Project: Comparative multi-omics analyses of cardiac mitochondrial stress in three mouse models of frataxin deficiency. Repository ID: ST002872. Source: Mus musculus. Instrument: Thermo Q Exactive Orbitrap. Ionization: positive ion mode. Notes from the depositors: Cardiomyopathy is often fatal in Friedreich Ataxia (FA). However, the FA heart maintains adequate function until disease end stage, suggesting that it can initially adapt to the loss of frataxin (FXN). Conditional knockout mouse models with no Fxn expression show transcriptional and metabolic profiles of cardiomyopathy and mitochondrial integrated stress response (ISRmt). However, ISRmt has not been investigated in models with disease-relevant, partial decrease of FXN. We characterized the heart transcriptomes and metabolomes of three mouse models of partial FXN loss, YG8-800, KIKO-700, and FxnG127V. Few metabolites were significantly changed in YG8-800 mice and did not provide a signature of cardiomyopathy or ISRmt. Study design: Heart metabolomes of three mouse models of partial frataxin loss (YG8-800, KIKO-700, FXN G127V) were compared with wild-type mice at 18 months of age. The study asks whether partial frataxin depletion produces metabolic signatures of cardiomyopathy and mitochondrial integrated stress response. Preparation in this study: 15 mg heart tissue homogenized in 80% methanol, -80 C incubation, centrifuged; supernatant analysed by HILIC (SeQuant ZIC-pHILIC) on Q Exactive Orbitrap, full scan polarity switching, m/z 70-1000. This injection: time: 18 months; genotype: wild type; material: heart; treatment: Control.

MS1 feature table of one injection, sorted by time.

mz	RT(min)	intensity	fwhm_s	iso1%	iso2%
239.139	2.91	9.3e4	29	12	-
330.227	2.91	9.0e4	9	-	-
533.325	2.91	6.8e4	8	32	-
248.163	2.91	6.7e4	7	-	-
190.144	2.91	6.3e4	7	-	-
187.107	2.91	4.4e4	7	-	-
265.154	2.91	4.1e4	5	-	-
158.190	2.91	3.8e4	30	-	-
206.139	2.91	3.8e4	8	-	-
284.185	2.91	3.7e4	8	-	-
168.113	2.91	3.7e4	9	-	-
274.183	2.91	3.4e4	5	-	-
131.081	2.91	3.4e4	91	-	-
188.093	2.91	3.3e4	9	-	-
167.081	2.91	2.9e4	114	-	-
261.121	2.91	2.7e4	18	-	-
213.113	2.91	2.6e4	25	-	-
225.134	2.91	2.4e4	8	-	-
402.284	2.91	2.3e4	5	-	-
253.100	2.93	1.4e5	9	12	-
165.113	2.93	1.2e5	77	-	-
230.175	2.93	5.8e4	8	-	-
212.164	2.93	4.3e4	7	-	-
490.285	2.93	3.5e4	5	-	-
307.120	2.93	2.2e4	8	-	-
125.071	2.96	4.1e5	43	7	-
231.170	2.96	3.6e4	15	-	-
109.076	2.96	2.3e4	203	-	-
101.071	3.00	2.6e5	49	-	-
144.927	3.00	6.2e4	21	-	-
123.079	3.00	4.8e4	45	-	-
168.946	3.00	3.3e4	15	-	-
125.071	3.02	3.8e5	16	-	-
188.074	3.02	2.9e4	12	-	-
100.039	3.09	4.8e4	145	-	-
211.119	3.18	3.9e4	29	-	-
124.052	3.20	5.8e4	5	-	-
250.216	3.22	8.5e4	43	-	-
156.113	3.22	2.8e4	25	-	-
97.076	3.25	1.7e5	15	7	-
